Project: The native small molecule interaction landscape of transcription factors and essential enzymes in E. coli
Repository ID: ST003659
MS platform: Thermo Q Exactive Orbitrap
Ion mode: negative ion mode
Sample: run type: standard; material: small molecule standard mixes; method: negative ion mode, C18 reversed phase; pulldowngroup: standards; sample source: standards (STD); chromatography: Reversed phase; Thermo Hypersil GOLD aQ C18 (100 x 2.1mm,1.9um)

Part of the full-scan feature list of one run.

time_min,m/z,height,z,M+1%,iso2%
3.35,745.219,4.2e4,1,54,-
3.35,670.853,4.0e4,-,-,-
3.35,554.911,2.7e4,-,-,-
3.35,524.932,2.2e4,-,-,-
3.35,654.875,2.2e4,-,-,-
3.35,193.086,2.1e4,-,-,-
3.35,412.970,1.6e4,-,-,-
3.36,214.144,1.2e5,-,-,-
3.36,227.071,8.6e4,-,-,-
3.36,356.114,4.9e4,-,-,-
3.36,249.153,4.7e4,-,-,-
3.38,612.118,1.0e5,-,-,-
3.38,508.984,8.4e4,-,-,-
3.38,500.043,8.1e4,-,-,-
3.38,243.123,7.7e4,-,-,-
3.38,448.101,6.8e4,-,-,-
3.38,580.008,6.6e4,-,-,-
3.38,188.034,5.6e4,-,-,-
3.38,510.981,5.3e4,-,-,-
3.38,216.042,4.6e4,-,-,-
3.38,578.059,4.4e4,-,-,-
3.38,270.113,4.0e4,-,-,-
3.38,281.121,2.9e4,-,-,-
3.38,280.896,2.0e4,-,-,-
3.38,327.181,1.9e4,-,-,-
3.38,421.208,1.8e4,-,-,-
3.38,241.217,1.7e4,-,-,-
3.40,316.095,7.3e4,-,-,-
3.40,551.134,6.2e4,1,36,-
3.40,430.127,2.9e4,-,-,-
3.40,622.055,2.9e4,-,-,-
3.40,273.113,2.3e4,-,-,-
3.40,432.109,2.1e4,-,-,-
3.40,458.818,1.8e4,-,-,-
3.42,291.123,6.4e4,-,-,-
3.42,245.034,5.6e4,-,-,-
3.42,427.197,2.1e4,-,-,-
3.42,455.833,1.6e4,-,-,-
3.43,343.175,4.0e4,-,-,-
3.43,356.892,4.0e4,-,-,-
3.43,374.992,3.2e4,-,-,-
3.43,389.181,3.2e4,-,-,-
3.43,259.097,3.0e4,-,-,-
3.43,211.133,2.9e4,-,-,-
3.43,344.906,2.2e4,-,-,-
3.43,284.267,2.0e4,-,-,-
3.43,453.842,1.9e4,-,-,-
3.43,261.041,1.6e4,-,-,-
3.43,174.828,1.3e4,-,-,-
3.45,519.144,1.0e5,1,37,-
3.45,457.162,1.0e5,-,-,-
3.45,306.918,7.4e4,-,-,-
3.45,227.128,6.3e4,-,-,-
3.45,327.861,4.8e4,-,-,-
3.45,322.886,3.6e4,-,-,-
3.45,274.957,3.4e4,-,-,-
3.45,456.820,3.2e4,-,-,-
3.45,317.066,2.9e4,-,-,-
3.45,279.918,2.2e4,-,-,-
3.45,425.847,1.8e4,-,-,-
3.47,318.077,9.8e4,-,-,-
3.47,613.916,8.7e4,-,-,-
3.47,323.884,4.3e4,-,-,-
3.47,632.817,4.1e4,-,-,-
3.47,324.862,3.7e4,-,-,-
3.47,398.843,3.6e4,-,-,-
3.47,377.150,3.5e4,-,-,-
3.47,351.039,3.3e4,-,-,-
3.47,202.086,3.2e4,-,-,-
3.47,522.852,3.0e4,-,-,-
3.47,212.107,2.7e4,-,-,-
3.47,472.851,2.7e4,-,-,-
3.47,558.777,2.1e4,-,-,-
3.48,386.868,1.0e5,-,-,-
3.48,554.973,8.3e4,-,-,-
3.48,292.913,8.2e4,-,-,-
3.48,346.999,7.0e4,-,-,-
3.48,505.081,6.5e4,-,-,-
3.48,309.053,6.2e4,-,-,-
3.48,189.054,6.0e4,-,-,-
3.48,530.841,5.9e4,-,-,-
3.48,435.875,5.9e4,-,-,-
3.48,474.865,5.9e4,-,-,-
3.48,542.806,5.1e4,-,-,-
3.48,353.179,4.9e4,-,-,-
3.48,352.934,4.9e4,-,-,-
3.48,326.864,4.8e4,-,-,-
3.48,584.798,3.6e4,-,-,-
3.48,394.892,3.2e4,-,-,-
3.48,456.840,3.2e4,-,-,-
3.48,245.139,3.1e4,-,-,-
3.48,371.171,3.0e4,-,-,-
3.48,415.197,2.6e4,-,-,-
3.48,281.139,2.4e4,-,-,-
3.48,346.864,2.0e4,-,-,-
3.50,484.854,1.3e5,-,-,-
3.50,616.944,1.2e5,-,-,-
3.50,255.066,9.8e4,-,-,-
3.50,476.957,9.5e4,-,-,-
3.50,210.092,8.9e4,-,-,-
